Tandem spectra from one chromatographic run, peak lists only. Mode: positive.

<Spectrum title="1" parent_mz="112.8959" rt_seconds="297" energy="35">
<mz>59.8934 70.0653 112.8962</mz>
<ab>0.110 0.104 1.000</ab>
</Spectrum>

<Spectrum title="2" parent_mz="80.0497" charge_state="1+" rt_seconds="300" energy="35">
<mz>53.0389 80.0500</mz>
<ab>0.066 1.000</ab>
</Spectrum>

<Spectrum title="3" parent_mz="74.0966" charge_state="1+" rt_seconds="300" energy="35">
<mz>74.0604 74.0968</mz>
<ab>0.051 1.000</ab>
</Spectrum>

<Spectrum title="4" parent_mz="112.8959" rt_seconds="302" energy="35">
<mz>68.0784 92.0297 95.0241 105.0039 112.8962</mz>
<ab>0.161 0.170 0.220 0.164 1.000</ab>
</Spectrum>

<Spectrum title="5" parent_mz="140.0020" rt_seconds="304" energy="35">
<mz>50.0534 53.0130 61.0004 69.0337</mz>
<ab>0.308 0.304 0.337 1.000</ab>
</Spectrum>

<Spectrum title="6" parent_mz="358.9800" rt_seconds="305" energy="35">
<mz>52.9823 58.9222 59.9905 60.9501 72.0810 88.0220 112.8960 116.0533 147.0384 148.9819 150.8419 229.9733 244.8012 358.9814</mz>
<ab>0.074 0.067 0.119 0.068 0.104 0.715 0.176 1.000 0.073 0.065 0.067 0.126 0.080 0.588</ab>
</Spectrum>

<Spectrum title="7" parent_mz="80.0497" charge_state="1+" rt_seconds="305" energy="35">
<mz>53.0389 80.0499</mz>
<ab>0.064 1.000</ab>
</Spectrum>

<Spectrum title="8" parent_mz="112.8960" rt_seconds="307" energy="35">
<mz>70.0654 84.0811 103.0550 112.8962</mz>
<ab>0.115 0.111 0.111 1.000</ab>
</Spectrum>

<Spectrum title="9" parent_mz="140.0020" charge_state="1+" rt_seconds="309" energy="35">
<mz>63.0502 65.9263 69.0337 79.9023 81.8705 109.1486</mz>
<ab>0.494 0.468 1.000 0.504 0.491 0.589</ab>
</Spectrum>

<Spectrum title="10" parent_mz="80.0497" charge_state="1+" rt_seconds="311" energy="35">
<mz>53.0388 80.0499</mz>
<ab>0.016 1.000</ab>
</Spectrum>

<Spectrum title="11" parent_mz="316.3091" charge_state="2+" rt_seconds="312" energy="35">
<mz>58.0654 76.6672 94.9299 112.8961 140.1440 224.4352 225.6881 332.5215 338.2784 424.4190 492.4768 493.4775 586.4682 617.2047</mz>
<ab>0.591 0.186 0.310 0.275 0.410 0.210 0.180 0.192 0.211 0.201 1.000 0.368 0.213 0.264</ab>
</Spectrum>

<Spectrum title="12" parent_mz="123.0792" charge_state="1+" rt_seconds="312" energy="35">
<mz>52.9390 77.9429 78.8954 80.0499 82.0528</mz>
<ab>0.180 0.158 0.165 1.000 0.318</ab>
</Spectrum>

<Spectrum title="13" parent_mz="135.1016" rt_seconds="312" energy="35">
<mz>59.0495 67.0562 72.8749 76.9454 86.0968 87.9931 101.0398</mz>
<ab>1.000 0.706 0.599 0.534 0.571 0.544 0.675</ab>
</Spectrum>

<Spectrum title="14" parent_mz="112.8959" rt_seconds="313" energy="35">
<mz>67.9743 112.8962</mz>
<ab>0.151 1.000</ab>
</Spectrum>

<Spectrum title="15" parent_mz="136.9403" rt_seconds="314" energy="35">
<mz>81.0702 92.0246 95.0861 100.9179 119.0354</mz>
<ab>0.637 0.369 0.343 0.313 1.000</ab>
</Spectrum>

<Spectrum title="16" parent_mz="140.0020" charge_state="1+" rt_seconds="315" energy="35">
<mz>54.9847 56.9750 69.0337 74.0967 131.8679</mz>
<ab>0.660 0.518 1.000 0.948 0.450</ab>
</Spectrum>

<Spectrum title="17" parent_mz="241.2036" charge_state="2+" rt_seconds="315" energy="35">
<mz>57.0701 58.0655 67.0545 81.0703 84.0810 98.9757 116.9862 123.1173 140.0027 140.1436 241.2044 342.2651 343.2701 464.3752</mz>
<ab>0.029 1.000 0.028 0.227 0.074 0.160 0.053 0.222 0.027 0.051 0.357 0.452 0.088 0.026</ab>
</Spectrum>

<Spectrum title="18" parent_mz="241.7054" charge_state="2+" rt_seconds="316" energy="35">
<mz>58.0655 59.0686 81.0703 84.0810 95.0857 98.9757 98.9789 123.1174 140.1437 142.1593 173.5462 241.7059 342.2650 343.2680</mz>
<ab>1.000 0.035 0.236 0.067 0.049 0.191 0.038 0.189 0.046 0.064 0.064 0.089 0.428 0.096</ab>
</Spectrum>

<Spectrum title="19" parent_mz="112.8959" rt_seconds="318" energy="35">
<mz>84.0812 108.9472 112.8962</mz>
<ab>0.158 0.108 1.000</ab>
</Spectrum>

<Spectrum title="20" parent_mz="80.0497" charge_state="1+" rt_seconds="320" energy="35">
<mz>53.0389 80.0499</mz>
<ab>0.086 1.000</ab>
</Spectrum>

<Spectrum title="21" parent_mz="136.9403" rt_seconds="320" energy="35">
<mz>62.9416 81.0701 91.0545 95.0858 119.0356</mz>
<ab>0.326 0.509 0.400 0.356 1.000</ab>
</Spectrum>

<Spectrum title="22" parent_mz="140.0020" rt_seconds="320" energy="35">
<mz>57.9261 65.0121 69.0338 98.9757</mz>
<ab>0.434 0.467 1.000 0.647</ab>
</Spectrum>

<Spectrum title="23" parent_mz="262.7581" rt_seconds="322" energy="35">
<mz>51.0048 55.9300 59.0494 60.0528 106.8569 112.8962 114.8935 199.9362 231.1528 237.1000</mz>
<ab>0.071 0.057 0.185 0.077 0.063 1.000 0.490 0.061 0.078 0.068</ab>
</Spectrum>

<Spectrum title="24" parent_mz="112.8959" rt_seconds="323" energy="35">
<mz>73.0861 112.8961</mz>
<ab>0.195 1.000</ab>
</Spectrum>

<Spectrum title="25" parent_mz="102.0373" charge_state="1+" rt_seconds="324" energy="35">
<mz>60.0448 61.0288 61.0662 74.0062 102.0377</mz>
<ab>1.000 0.421 0.038 0.221 0.189</ab>
</Spectrum>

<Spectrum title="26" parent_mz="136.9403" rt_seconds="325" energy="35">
<mz>58.9263 67.0544 81.0701 94.0401 119.0354</mz>
<ab>0.279 0.315 0.570 0.328 1.000</ab>
</Spectrum>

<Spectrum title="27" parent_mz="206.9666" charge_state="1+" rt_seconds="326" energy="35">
<mz>56.0039 69.0785 101.0088 119.0193 120.0814 124.0250 133.0718 142.0354 153.0199 154.1506 206.9673</mz>
<ab>0.278 0.234 0.359 0.546 0.285 0.344 0.245 1.000 0.193 0.219 0.248</ab>
</Spectrum>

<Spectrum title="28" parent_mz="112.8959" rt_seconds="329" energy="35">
<mz>52.9114 84.0812 86.0918 105.9907 112.8961</mz>
<ab>0.171 0.330 0.182 0.183 1.000</ab>
</Spectrum>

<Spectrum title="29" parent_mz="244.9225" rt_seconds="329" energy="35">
<mz>50.4674 61.5859 94.2151 94.9298 102.7236 112.8960 173.5467 196.5772 200.6511</mz>
<ab>0.201 0.260 0.222 0.356 0.219 1.000 0.468 0.213 0.231</ab>
</Spectrum>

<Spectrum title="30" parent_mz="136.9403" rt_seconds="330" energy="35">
<mz>81.0702 91.0547 94.0404 95.0857 119.0356</mz>
<ab>0.882 0.485 0.430 0.403 1.000</ab>
</Spectrum>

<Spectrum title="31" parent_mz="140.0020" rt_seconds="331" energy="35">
<mz>69.0337 80.8797 98.9844 116.0810</mz>
<ab>1.000 0.536 0.472 0.458</ab>
</Spectrum>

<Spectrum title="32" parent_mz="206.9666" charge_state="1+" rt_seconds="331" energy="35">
<mz>67.9459 69.1012 101.0086 102.0093 102.1140 119.0191 124.0249 142.0353 143.0361 146.0834 197.9823</mz>
<ab>0.234 0.209 0.424 0.333 0.240 0.734 0.232 1.000 0.215 0.216 0.265</ab>
</Spectrum>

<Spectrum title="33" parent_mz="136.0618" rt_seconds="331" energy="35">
<mz>67.0294 91.0545 92.0245 119.0356 136.0623</mz>
<ab>0.030 0.080 0.048 0.183 1.000</ab>
</Spectrum>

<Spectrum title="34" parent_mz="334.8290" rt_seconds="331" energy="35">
<mz>60.0448 67.9501 94.9301 109.8537 110.9424 112.8962 118.1116 165.0218 174.9156 211.1741 235.8259 258.2051 260.8976</mz>
<ab>0.040 0.039 0.052 0.038 0.044 1.000 0.055 0.050 0.050 0.040 0.042 0.041 0.181</ab>
</Spectrum>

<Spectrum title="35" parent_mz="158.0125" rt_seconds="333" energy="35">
<mz>52.9017 58.0654 84.0812</mz>
<ab>0.453 1.000 0.523</ab>
</Spectrum>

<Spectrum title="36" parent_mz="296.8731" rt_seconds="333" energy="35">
<mz>52.9924 88.0218 112.8963 116.0531 148.0255 149.9800 150.0004 260.8971 291.1642 295.0733</mz>
<ab>0.228 0.983 0.458 1.000 0.298 0.304 0.272 0.388 0.280 0.236</ab>
</Spectrum>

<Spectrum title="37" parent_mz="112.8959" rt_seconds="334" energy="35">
<mz>69.0451 77.8978 95.0240 112.8963</mz>
<ab>0.133 0.119 0.147 1.000</ab>
</Spectrum>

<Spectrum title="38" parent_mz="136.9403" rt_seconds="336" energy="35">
<mz>57.0237 81.0702 82.9932 91.0546 95.0859 95.1040 119.0260 119.0357 126.0768 126.1245</mz>
<ab>0.561 0.958 0.460 1.000 0.534 0.441 0.451 0.742 0.420 0.474</ab>
</Spectrum>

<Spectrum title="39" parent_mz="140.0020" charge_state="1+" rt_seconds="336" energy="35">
<mz>56.9650 69.0338 77.9259 83.0496 93.0452 98.9846 124.0813 124.8565 138.1206</mz>
<ab>1.000 0.945 0.755 0.825 0.730 0.819 0.652 0.690 0.704</ab>
</Spectrum>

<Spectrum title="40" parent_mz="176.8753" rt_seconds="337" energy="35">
<mz>67.5601 71.3569 102.1276 118.0867 170.3261 176.8758</mz>
<ab>0.299 0.313 0.317 0.930 0.338 1.000</ab>
</Spectrum>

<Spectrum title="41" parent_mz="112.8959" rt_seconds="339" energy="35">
<mz>107.0766 112.8963</mz>
<ab>0.159 1.000</ab>
</Spectrum>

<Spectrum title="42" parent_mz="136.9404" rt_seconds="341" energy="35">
<mz>56.0237 63.9849 81.0702 95.0857 119.0357</mz>
<ab>0.640 0.551 1.000 0.660 0.648</ab>
</Spectrum>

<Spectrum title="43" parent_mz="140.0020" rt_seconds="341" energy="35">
<mz>69.0338 100.9107 116.9862 117.0022</mz>
<ab>1.000 0.538 0.553 0.627</ab>
</Spectrum>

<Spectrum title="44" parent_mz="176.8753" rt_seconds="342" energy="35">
<mz>59.9370 118.0865 125.1242 143.9485 176.8760</mz>
<ab>0.181 0.451 0.188 0.190 1.000</ab>
</Spectrum>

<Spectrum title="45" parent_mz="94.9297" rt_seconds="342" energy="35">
<mz>52.9411 53.0388 53.9977 54.0340 94.9299</mz>
<ab>0.290 0.305 1.000 0.301 0.324</ab>
</Spectrum>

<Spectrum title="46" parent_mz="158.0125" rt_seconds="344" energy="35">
<mz>58.0654 70.0654 84.0810 87.0135</mz>
<ab>0.664 1.000 0.389 0.449</ab>
</Spectrum>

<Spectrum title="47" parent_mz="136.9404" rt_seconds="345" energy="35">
<mz>81.0702 95.0859 119.0354</mz>
<ab>1.000 0.528 0.455</ab>
</Spectrum>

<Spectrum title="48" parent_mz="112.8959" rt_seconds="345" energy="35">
<mz>53.5599 53.8668 84.0813 107.3918 112.8962</mz>
<ab>0.150 0.152 0.309 0.149 1.000</ab>
</Spectrum>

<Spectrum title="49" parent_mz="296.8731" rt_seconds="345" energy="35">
<mz>54.9544 59.9906 75.9822 88.0219 94.9299 103.1037 112.8961 116.0535 148.0255 207.1046 222.9409 260.8971 294.3040</mz>
<ab>0.166 0.185 0.164 0.478 0.389 0.201 0.332 1.000 0.224 0.196 0.544 0.957 0.200</ab>
</Spectrum>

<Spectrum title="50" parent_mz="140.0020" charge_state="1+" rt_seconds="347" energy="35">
<mz>52.0509 69.0338 98.9758</mz>
<ab>0.593 1.000 0.666</ab>
</Spectrum>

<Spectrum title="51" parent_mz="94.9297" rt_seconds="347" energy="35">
<mz>53.9977 54.0340 94.9299</mz>
<ab>0.965 0.301 1.000</ab>
</Spectrum>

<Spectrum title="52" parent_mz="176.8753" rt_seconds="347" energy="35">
<mz>65.4901 66.3379 75.8598 103.8011 118.0868 152.2930 173.5350 176.8761</mz>
<ab>0.119 0.117 0.125 0.127 0.268 0.122 0.259 1.000</ab>
</Spectrum>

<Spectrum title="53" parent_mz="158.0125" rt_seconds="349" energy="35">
<mz>57.9719 58.0653 74.0604 83.0034 94.0974 107.0412 136.8649</mz>
<ab>0.397 1.000 0.468 0.543 0.452 0.449 0.434</ab>
</Spectrum>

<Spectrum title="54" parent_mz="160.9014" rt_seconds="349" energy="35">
<mz>50.1443 50.4353 59.7313 63.2310 64.3570 113.5880 146.0483 160.9017</mz>
<ab>0.383 0.393 0.421 0.363 0.428 0.381 0.379 1.000</ab>
</Spectrum>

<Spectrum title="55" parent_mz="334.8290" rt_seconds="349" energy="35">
<mz>50.9236 55.0691 73.0800 94.9297 112.8961 141.9440 176.8758 260.8984</mz>
<ab>0.057 0.065 0.057 0.101 1.000 0.063 0.110 0.078</ab>
</Spectrum>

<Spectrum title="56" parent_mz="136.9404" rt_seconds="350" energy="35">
<mz>81.0702 84.1208 117.8686 119.0355</mz>
<ab>1.000 0.378 0.412 0.611</ab>
</Spectrum>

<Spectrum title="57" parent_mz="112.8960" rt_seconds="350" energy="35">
<mz>55.0523 70.0654 84.0812 112.8963</mz>
<ab>0.112 0.109 0.165 1.000</ab>
</Spectrum>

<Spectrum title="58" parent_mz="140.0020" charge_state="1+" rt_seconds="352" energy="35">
<mz>56.9651 62.2445 69.0337 103.5399 116.9864 120.7302</mz>
<ab>0.703 0.724 1.000 0.633 0.833 0.657</ab>
</Spectrum>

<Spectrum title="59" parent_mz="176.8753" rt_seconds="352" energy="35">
<mz>90.1205 104.8683 118.0868 176.8759</mz>
<ab>0.119 0.116 0.241 1.000</ab>
</Spectrum>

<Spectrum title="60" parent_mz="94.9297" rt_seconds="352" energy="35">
<mz>53.9976 94.9298</mz>
<ab>0.894 1.000</ab>
</Spectrum>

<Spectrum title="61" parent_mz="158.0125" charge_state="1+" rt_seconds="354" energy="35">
<mz>58.0653 59.0018 62.9963 70.0655 125.8501</mz>
<ab>0.782 1.000 0.731 0.996 0.852</ab>
</Spectrum>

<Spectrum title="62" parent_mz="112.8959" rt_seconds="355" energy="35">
<mz>84.0812 112.8963</mz>
<ab>0.149 1.000</ab>
</Spectrum>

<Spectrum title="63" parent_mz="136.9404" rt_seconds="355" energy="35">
<mz>52.9636 68.8881 81.0702 82.0993 86.0799 92.0244 119.0356</mz>
<ab>0.401 0.363 1.000 0.395 0.409 0.454 0.854</ab>
</Spectrum>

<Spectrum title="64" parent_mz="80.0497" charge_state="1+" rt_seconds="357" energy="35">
<mz>53.0388 80.0499</mz>
<ab>0.016 1.000</ab>
</Spectrum>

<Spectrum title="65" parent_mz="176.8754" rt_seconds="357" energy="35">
<mz>118.0865 128.0269 174.9687 176.8759</mz>
<ab>0.319 0.138 0.175 1.000</ab>
</Spectrum>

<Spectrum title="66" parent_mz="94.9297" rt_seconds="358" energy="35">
<mz>53.9976 85.0577 94.9299</mz>
<ab>0.970 0.293 1.000</ab>
</Spectrum>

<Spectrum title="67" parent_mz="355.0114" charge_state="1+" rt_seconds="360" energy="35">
<mz>59.9207 82.9118 88.0399 103.0756 132.0658 142.0739 143.0818 160.0610 177.0338 247.0941 294.9908 309.0071 347.1570 355.0122</mz>
<ab>0.083 0.088 0.131 0.123 0.101 0.148 0.111 0.200 0.102 0.141 0.235 0.132 0.086 1.000</ab>
</Spectrum>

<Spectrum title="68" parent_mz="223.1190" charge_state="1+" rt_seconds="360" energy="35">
<mz>52.9366 81.0451 95.0154 98.0153 98.9756 99.9791 112.0510 116.9863 122.0716 149.9691 149.9799 149.9981 223.1189</mz>
<ab>0.297 0.364 0.288 0.298 1.000 0.389 0.382 0.551 0.471 0.358 0.399 0.281 0.436</ab>
</Spectrum>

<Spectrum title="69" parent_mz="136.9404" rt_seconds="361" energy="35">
<mz>81.0701 119.0355 129.8768</mz>
<ab>0.306 1.000 0.211</ab>
</Spectrum>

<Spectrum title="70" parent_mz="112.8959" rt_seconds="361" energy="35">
<mz>54.9538 55.0019 93.0073 112.8960</mz>
<ab>0.215 0.206 0.254 1.000</ab>
</Spectrum>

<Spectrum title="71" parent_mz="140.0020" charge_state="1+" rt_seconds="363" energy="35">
<mz>69.0337 108.9088 111.1357</mz>
<ab>1.000 0.408 0.405</ab>
</Spectrum>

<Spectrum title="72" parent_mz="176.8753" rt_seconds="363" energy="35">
<mz>69.1013 75.0804 88.9538 111.0796 136.0624 159.1491 168.9908</mz>
<ab>0.431 0.391 0.480 0.530 1.000 0.466 0.435</ab>
</Spectrum>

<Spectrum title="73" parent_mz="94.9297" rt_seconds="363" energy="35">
<mz>53.9977 54.0341</mz>
<ab>1.000 0.467</ab>
</Spectrum>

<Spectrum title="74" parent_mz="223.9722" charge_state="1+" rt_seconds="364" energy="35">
<mz>64.0253 64.9957 86.1039 94.9300 112.0509 166.1993 185.9053 209.1785 223.9727</mz>
<ab>0.220 0.203 0.213 0.424 0.315 0.207 0.247 0.226 1.000</ab>
</Spectrum>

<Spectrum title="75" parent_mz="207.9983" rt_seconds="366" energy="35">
<mz>53.9270 54.0694 56.0497 60.0444 72.9044 74.0603 198.0872 207.9990</mz>
<ab>0.361 0.396 0.470 0.339 0.355 1.000 0.350 0.660</ab>
</Spectrum>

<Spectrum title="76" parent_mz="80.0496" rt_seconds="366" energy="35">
<mz>53.0390 80.0500</mz>
<ab>0.079 1.000</ab>
</Spectrum>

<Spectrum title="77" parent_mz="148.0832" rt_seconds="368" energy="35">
<mz>84.0449 85.0289 102.0556 130.0506</mz>
<ab>1.000 0.022 0.165 0.136</ab>
</Spectrum>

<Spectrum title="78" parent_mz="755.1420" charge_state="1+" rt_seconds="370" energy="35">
<mz>68.0279 68.0672 124.9003 138.0551 186.0762 192.0520 204.0874 206.1160 238.0125 245.3100 311.3548 408.0092 620.2503</mz>
<ab>0.185 0.197 0.206 0.466 0.378 0.197 1.000 0.231 0.189 0.179 0.223 0.649 0.213</ab>
</Spectrum>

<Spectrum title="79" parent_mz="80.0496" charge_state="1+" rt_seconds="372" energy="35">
<mz>53.0389 80.0499</mz>
<ab>0.081 1.000</ab>
</Spectrum>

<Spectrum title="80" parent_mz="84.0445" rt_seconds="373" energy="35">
<mz>56.0498 84.0448</mz>
<ab>0.169 1.000</ab>
</Spectrum>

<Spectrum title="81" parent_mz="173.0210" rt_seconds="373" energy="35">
<mz>57.0337 70.0655 75.0443 98.9847</mz>
<ab>0.022 0.161 0.021 1.000</ab>
</Spectrum>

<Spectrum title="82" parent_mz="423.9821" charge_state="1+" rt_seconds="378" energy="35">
<mz>54.0464 54.0652 93.1233 127.0080 149.9715 149.9921 149.9999 156.8858 200.9891 206.8060 258.9013 318.9057 380.2266 423.9837</mz>
<ab>0.145 0.169 0.153 0.160 0.187 0.175 0.190 1.000 0.142 0.148 0.141 0.161 0.168 0.219</ab>
</Spectrum>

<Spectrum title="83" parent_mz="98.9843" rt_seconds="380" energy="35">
<mz>51.4510 54.4999 55.5979 57.8786 63.6633 72.1127 74.6216 81.0451 98.9846</mz>
<ab>0.090 0.068 0.066 0.064 0.067 0.069 0.068 0.127 1.000</ab>
</Spectrum>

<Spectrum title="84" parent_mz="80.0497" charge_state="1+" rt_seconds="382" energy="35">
<mz>53.0389 80.0499</mz>
<ab>0.079 1.000</ab>
</Spectrum>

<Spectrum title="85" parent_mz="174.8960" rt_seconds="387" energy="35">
<mz>50.8058 52.9877 59.6583 65.1896 70.6028 71.2259 75.6461 76.4112 77.7325 78.3865 82.6715 86.7751 103.3124 143.8449</mz>
<ab>0.700 0.779 0.863 0.733 0.934 0.787 0.830 0.833 0.889 0.849 1.000 0.868 0.819 0.979</ab>
</Spectrum>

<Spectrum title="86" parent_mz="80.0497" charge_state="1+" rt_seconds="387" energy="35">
<mz>53.0389 80.0499</mz>
<ab>0.084 1.000</ab>
</Spectrum>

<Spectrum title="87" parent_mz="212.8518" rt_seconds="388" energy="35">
<mz>54.9905 58.0654 61.0370 63.0852 75.0729 84.0810 85.0763 91.9386 92.0556 94.9301 112.1124 129.1391 212.8521</mz>
<ab>0.131 0.206 0.121 0.123 0.145 0.232 0.149 0.134 0.155 0.268 0.263 0.150 1.000</ab>
</Spectrum>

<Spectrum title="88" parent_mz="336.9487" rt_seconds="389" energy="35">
<mz>52.9636 59.0493 85.1015 86.9776 99.9841 103.0758 138.9422 156.8858 174.8964 208.1231 316.1748 318.9394 336.9503</mz>
<ab>0.348 0.796 0.356 0.333 0.268 0.426 0.313 0.420 0.962 0.333 0.290 0.591 1.000</ab>
</Spectrum>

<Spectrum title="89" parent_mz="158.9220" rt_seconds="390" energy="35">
<mz>70.0653 72.0447 86.9627 89.0132</mz>
<ab>1.000 0.597 0.583 0.645</ab>
</Spectrum>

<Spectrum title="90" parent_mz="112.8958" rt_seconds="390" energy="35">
<mz>62.9842 70.0654 95.0607 96.9766 112.8962</mz>
<ab>0.547 0.611 0.574 0.661 1.000</ab>
</Spectrum>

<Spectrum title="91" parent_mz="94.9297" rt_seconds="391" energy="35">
<mz>53.9978 79.0254 94.9301</mz>
<ab>0.827 0.420 1.000</ab>
</Spectrum>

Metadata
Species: Vibrio cholerae
Mass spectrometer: Thermo Fusion Orbitrap
Strain: N16961 background
Method: hilic pos
Genotype: wild type
Material: bacterial cells
Sample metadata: sample source: Bacterial origin
Data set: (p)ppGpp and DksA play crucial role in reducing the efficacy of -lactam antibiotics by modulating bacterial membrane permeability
